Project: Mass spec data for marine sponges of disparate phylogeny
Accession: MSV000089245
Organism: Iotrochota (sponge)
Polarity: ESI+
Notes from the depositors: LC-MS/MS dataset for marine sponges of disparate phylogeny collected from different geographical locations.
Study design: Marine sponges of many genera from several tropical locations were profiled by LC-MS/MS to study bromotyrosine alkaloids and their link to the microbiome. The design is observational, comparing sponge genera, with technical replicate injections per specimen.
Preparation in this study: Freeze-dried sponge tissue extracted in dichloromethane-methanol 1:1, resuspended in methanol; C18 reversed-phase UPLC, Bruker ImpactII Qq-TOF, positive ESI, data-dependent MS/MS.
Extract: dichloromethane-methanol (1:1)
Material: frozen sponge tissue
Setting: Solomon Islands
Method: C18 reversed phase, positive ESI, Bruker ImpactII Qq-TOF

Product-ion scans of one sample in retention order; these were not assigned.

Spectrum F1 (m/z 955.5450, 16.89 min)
[
110.0714 = 0.05
127.0982 = 0.05
184.0719 = 0.03
513.1764 = 0.06
555.1868 = 0.77
556.1901 = 0.39
557.1881 = 0.17
558.1916 = 0.04
572.1896 = 0.78
573.1943 = 0.47
574.1949 = 0.22
575.1948 = 0.06
590.1996 = 0.04
595.1822 = 0.04
609.1987 = 0.05
627.2083 = 0.52
628.2099 = 0.27
629.2080 = 0.14
645.2186 = 0.62
646.2212 = 0.28
647.2198 = 0.15
677.2446 = 0.16
678.2488 = 0.09
953.4669 = 0.05
955.5419 = 1.00
]

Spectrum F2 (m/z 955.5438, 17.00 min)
[
98.0714 = 0.16
110.0711 = 0.76
127.0978 = 0.56
137.0817 = 0.09
282.2791 = 0.34
283.2829 = 0.06
513.1782 = 0.06
555.1877 = 1.00
556.1908 = 0.45
557.1884 = 0.20
558.1911 = 0.05
572.1910 = 0.77
573.1954 = 0.50
574.1951 = 0.21
575.1952 = 0.08
627.2094 = 0.56
628.2118 = 0.28
629.2106 = 0.14
645.2197 = 0.42
646.2227 = 0.22
647.2210 = 0.12
672.1951 = 0.13
673.1972 = 0.05
674.1934 = 0.07
677.2459 = 0.08
678.2513 = 0.05
951.4704 = 0.15
952.4700 = 0.16
953.4678 = 0.69
955.5431 = 0.87
]

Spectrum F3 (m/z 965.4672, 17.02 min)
[
98.0714 = 0.28
110.0712 = 1.00
111.0732 = 0.07
112.0864 = 0.05
127.0978 = 0.89
128.1009 = 0.05
137.0827 = 0.06
184.0735 = 0.05
282.2797 = 0.29
283.2828 = 0.06
294.2782 = 0.16
310.3115 = 0.09
376.9492 = 0.06
378.9477 = 0.07
575.1665 = 0.05
629.1960 = 0.11
631.1935 = 0.09
672.1960 = 0.05
682.1954 = 0.04
684.1959 = 0.08
686.1913 = 0.05
963.4689 = 0.50
965.4673 = 0.96
]

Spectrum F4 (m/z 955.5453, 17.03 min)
[
98.0714 = 0.19
110.0713 = 0.96
111.0735 = 0.07
127.0977 = 0.88
128.1002 = 0.05
137.0822 = 0.07
184.0736 = 0.06
282.2790 = 0.51
283.2820 = 0.12
555.1875 = 0.59
556.1910 = 0.26
557.1883 = 0.15
572.1914 = 0.51
573.1957 = 0.32
574.1938 = 0.17
575.1687 = 0.09
627.2084 = 0.34
628.2131 = 0.16
629.2116 = 0.10
645.2208 = 0.30
646.2234 = 0.18
647.2189 = 0.08
672.1965 = 0.18
673.1971 = 0.07
674.1967 = 0.10
677.2448 = 0.06
951.4691 = 0.25
952.4717 = 0.21
953.4675 = 1.00
955.5442 = 0.52
]

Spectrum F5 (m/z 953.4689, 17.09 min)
[
98.0713 = 0.24
110.0712 = 1.00
111.0736 = 0.05
127.0977 = 0.83
128.1010 = 0.06
137.0820 = 0.08
184.0730 = 0.04
282.2787 = 0.48
283.2825 = 0.08
555.1880 = 0.10
556.1871 = 0.05
572.1905 = 0.12
573.1922 = 0.07
575.1672 = 0.07
627.2072 = 0.09
628.2114 = 0.04
645.2206 = 0.07
670.1980 = 0.07
671.2006 = 0.04
672.1944 = 0.17
673.1970 = 0.06
674.1942 = 0.08
729.2521 = 0.05
951.4678 = 0.45
953.4676 = 0.95
]

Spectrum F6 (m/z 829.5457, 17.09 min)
[
93.0704 = 0.04
168.0782 = 0.57
184.0732 = 1.00
185.0767 = 0.07
204.0863 = 0.06
439.2845 = 0.08
808.5858 = 0.04
826.5969 = 0.04
829.5450 = 0.21
]

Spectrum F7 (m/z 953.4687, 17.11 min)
[
98.0715 = 0.24
110.0713 = 1.00
111.0746 = 0.05
127.0978 = 0.82
137.0822 = 0.09
282.2791 = 0.54
283.2827 = 0.10
555.1879 = 0.08
572.1903 = 0.11
573.1911 = 0.05
575.1672 = 0.07
627.2087 = 0.07
645.2217 = 0.08
670.1965 = 0.08
672.1949 = 0.18
673.1986 = 0.06
674.1936 = 0.08
951.4686 = 0.43
953.4674 = 0.95
]

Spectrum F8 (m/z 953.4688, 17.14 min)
[
98.0710 = 0.24
110.0711 = 1.00
111.0745 = 0.05
127.0976 = 0.87
137.0818 = 0.09
282.2789 = 0.47
283.2820 = 0.09
391.9499 = 0.04
393.9462 = 0.12
395.9445 = 0.04
572.1907 = 0.08
573.1863 = 0.06
575.1680 = 0.07
627.2079 = 0.06
645.2177 = 0.09
646.2220 = 0.04
670.1966 = 0.09
672.1939 = 0.16
673.1948 = 0.05
674.1929 = 0.08
729.2523 = 0.04
951.4680 = 0.48
953.4655 = 0.99
]

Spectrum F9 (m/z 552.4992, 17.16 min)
[
85.0284 = 0.55
144.1027 = 0.05
298.2738 = 0.09
552.4979 = 1.00
]

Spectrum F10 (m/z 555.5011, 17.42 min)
[
98.0709 = 0.05
110.0712 = 1.00
111.0740 = 0.05
126.1027 = 0.07
127.0976 = 0.06
552.4996 = 0.07
555.5002 = 0.59
]

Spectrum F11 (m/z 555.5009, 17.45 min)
[
85.0287 = 0.04
98.0713 = 0.04
110.0712 = 1.00
111.0741 = 0.05
126.1024 = 0.07
127.0979 = 0.04
555.5003 = 0.55
]

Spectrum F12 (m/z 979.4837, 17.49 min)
[
98.0713 = 0.21
110.0711 = 0.92
111.0742 = 0.04
112.0869 = 0.07
127.0976 = 0.79
128.0996 = 0.04
137.0822 = 0.09
282.2790 = 0.24
283.2818 = 0.04
308.2946 = 0.12
575.1664 = 0.05
643.2104 = 0.08
645.2086 = 0.07
672.1960 = 0.04
696.2088 = 0.05
698.2089 = 0.08
700.2079 = 0.05
977.4836 = 0.46
979.4811 = 1.00
]

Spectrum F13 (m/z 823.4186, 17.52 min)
[
184.0732 = 0.54
276.8860 = 0.05
278.8840 = 0.07
335.9591 = 0.54
336.9624 = 0.07
337.9570 = 1.00
338.9604 = 0.11
339.9551 = 0.44
340.9584 = 0.04
486.4668 = 0.13
487.4706 = 0.05
796.5493 = 0.10
797.5531 = 0.05
821.4186 = 0.20
823.4177 = 0.40
]

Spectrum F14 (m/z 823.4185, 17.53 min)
[
184.0734 = 0.30
276.8859 = 0.05
278.8840 = 0.08
335.9591 = 0.52
336.9621 = 0.07
337.9572 = 1.00
338.9608 = 0.12
339.9553 = 0.43
340.9586 = 0.04
486.4670 = 0.14
487.4701 = 0.04
796.5485 = 0.06
821.4189 = 0.19
823.4177 = 0.41
]

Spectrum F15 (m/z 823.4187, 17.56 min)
[
184.0733 = 0.13
276.8860 = 0.04
278.8838 = 0.08
335.9593 = 0.53
336.9626 = 0.07
337.9569 = 1.00
338.9605 = 0.12
339.9551 = 0.44
340.9586 = 0.04
486.4671 = 0.13
487.4709 = 0.05
821.4189 = 0.20
823.4169 = 0.42
]

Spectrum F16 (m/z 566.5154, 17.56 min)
[
85.0286 = 0.07
96.0556 = 0.05
124.0868 = 1.00
141.1134 = 0.27
566.5142 = 0.15
]

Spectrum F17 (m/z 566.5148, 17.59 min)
[
85.0286 = 0.05
96.0557 = 0.05
124.0867 = 1.00
141.1133 = 0.27
564.4390 = 0.04
566.5144 = 0.09
]

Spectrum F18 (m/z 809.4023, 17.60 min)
[
86.0965 = 0.09
168.0782 = 0.07
184.0728 = 0.36
185.0763 = 0.03
323.9425 = 0.02
379.0013 = 0.02
380.9990 = 0.04
382.9981 = 0.02
807.4035 = 0.47
809.4020 = 1.00
]

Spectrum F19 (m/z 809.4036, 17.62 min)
[
86.0967 = 0.07
168.0778 = 0.06
184.0732 = 0.25
321.9427 = 0.02
323.9420 = 0.03
335.9579 = 0.02
337.9580 = 0.03
379.0023 = 0.02
380.9989 = 0.05
382.9981 = 0.02
486.4663 = 0.03
780.5496 = 0.02
807.4025 = 0.45
809.4012 = 1.00
]

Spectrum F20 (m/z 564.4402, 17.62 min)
[
85.0282 = 0.14
124.0868 = 1.00
141.1133 = 0.25
311.2577 = 0.13
392.4255 = 0.17
393.4289 = 0.05
547.4735 = 0.04
564.4390 = 0.29
]

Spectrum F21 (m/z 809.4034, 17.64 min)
[
86.0965 = 0.08
168.0783 = 0.10
184.0733 = 0.20
321.9429 = 0.05
323.9417 = 0.09
325.9385 = 0.03
335.9591 = 0.03
337.9571 = 0.07
379.0014 = 0.03
380.9993 = 0.05
382.9977 = 0.02
486.4666 = 0.07
487.4692 = 0.02
780.5541 = 0.02
807.4025 = 0.47
809.4014 = 1.00
]

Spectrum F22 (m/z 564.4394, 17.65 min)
[
85.0286 = 0.12
96.0554 = 0.07
124.0870 = 1.00
141.1137 = 0.26
311.2581 = 0.25
312.2600 = 0.04
392.4252 = 0.20
393.4277 = 0.07
547.4720 = 0.07
564.4384 = 0.36
]

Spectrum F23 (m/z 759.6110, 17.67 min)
[
86.0968 = 0.04
126.0547 = 0.12
138.0546 = 0.23
144.0656 = 0.05
146.9817 = 0.14
168.0652 = 0.11
184.0730 = 1.00
185.0767 = 0.05
186.0761 = 0.13
204.0862 = 0.55
205.0894 = 0.05
556.5283 = 0.19
557.5325 = 0.07
756.5506 = 0.11
757.5528 = 0.07
]

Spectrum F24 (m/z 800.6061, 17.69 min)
[
86.0967 = 0.04
104.1071 = 0.49
132.1016 = 0.16
138.0544 = 0.05
184.0727 = 1.00
185.0760 = 0.06
204.0865 = 0.08
368.9810 = 0.04
797.3885 = 0.11
797.5536 = 0.05
798.3910 = 0.06
800.6024 = 0.54
]

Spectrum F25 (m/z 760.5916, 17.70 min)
[
126.0546 = 0.07
138.0546 = 0.15
146.9813 = 0.05
168.0653 = 0.07
184.0727 = 1.00
185.0760 = 0.05
186.0759 = 0.09
204.0862 = 0.40
556.5292 = 0.12
557.5318 = 0.04
757.5515 = 0.04
760.5826 = 0.18
]

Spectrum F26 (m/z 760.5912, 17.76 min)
[
126.0545 = 0.10
138.0544 = 0.20
144.0650 = 0.05
168.0650 = 0.10
184.0726 = 1.00
185.0765 = 0.06
186.0757 = 0.12
204.0859 = 0.50
205.0888 = 0.04
556.5281 = 0.16
557.5325 = 0.06
760.5831 = 0.17
]

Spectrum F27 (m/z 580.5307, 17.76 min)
[
85.0282 = 0.54
144.1013 = 0.05
580.5280 = 1.00
]

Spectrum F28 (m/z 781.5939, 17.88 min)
[
124.9985 = 0.05
146.9813 = 0.14
168.0783 = 0.08
184.0729 = 1.00
185.0743 = 0.07
204.0411 = 0.06
781.5887 = 0.73
]

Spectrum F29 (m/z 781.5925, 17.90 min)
[
146.9816 = 0.09
168.0781 = 0.06
184.0729 = 1.00
185.0753 = 0.09
204.0416 = 0.05
781.5898 = 0.53
]

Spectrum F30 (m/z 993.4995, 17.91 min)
[
98.0711 = 0.25
110.0712 = 0.99
111.0740 = 0.05
127.0973 = 0.86
128.1002 = 0.06
137.0819 = 0.10
282.2782 = 0.15
294.2788 = 0.05
308.2941 = 0.05
322.3093 = 0.13
672.1926 = 0.05
712.2249 = 0.04
991.4966 = 0.43
993.4958 = 1.00
]

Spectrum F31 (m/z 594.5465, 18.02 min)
[
85.0284 = 0.64
420.4555 = 0.07
592.4697 = 0.17
594.5441 = 1.00
]

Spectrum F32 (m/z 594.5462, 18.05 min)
[
85.0283 = 0.68
86.0316 = 0.04
144.1003 = 0.06
592.4695 = 0.10
594.5447 = 1.00
]

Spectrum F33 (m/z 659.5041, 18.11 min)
[
236.1491 = 0.05
263.1248 = 1.00
264.1280 = 0.13
446.3463 = 0.08
656.5430 = 0.10
657.5474 = 0.05
659.4988 = 0.54
]

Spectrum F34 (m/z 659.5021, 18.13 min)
[
236.1482 = 0.06
263.1246 = 1.00
264.1281 = 0.13
446.3465 = 0.05
656.5442 = 0.07
659.4995 = 0.54
]

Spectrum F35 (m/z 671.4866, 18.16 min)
[
373.2338 = 0.22
374.2384 = 0.05
671.4841 = 1.00
]

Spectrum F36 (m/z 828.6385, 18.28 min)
[
104.1070 = 0.79
132.1015 = 0.28
178.1075 = 0.05
184.0731 = 0.37
204.0860 = 0.06
828.6329 = 1.00
]

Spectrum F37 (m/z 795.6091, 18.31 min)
[
184.0730 = 1.00
185.0761 = 0.05
204.0864 = 0.06
795.6061 = 0.43
]

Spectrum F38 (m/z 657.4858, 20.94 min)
[
263.1255 = 1.00
264.1286 = 0.15
657.4859 = 0.60
]

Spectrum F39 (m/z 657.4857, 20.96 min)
[
263.1252 = 1.00
264.1289 = 0.15
657.4850 = 0.50
]

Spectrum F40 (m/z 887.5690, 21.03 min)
[
531.2395 = 0.22
532.2426 = 0.09
548.2430 = 0.07
549.2498 = 0.18
550.2535 = 0.06
559.2349 = 0.19
560.2390 = 0.06
591.2610 = 1.00
592.2642 = 0.39
593.2659 = 0.08
608.2643 = 0.15
609.2710 = 0.48
610.2750 = 0.16
887.5692 = 0.64
]
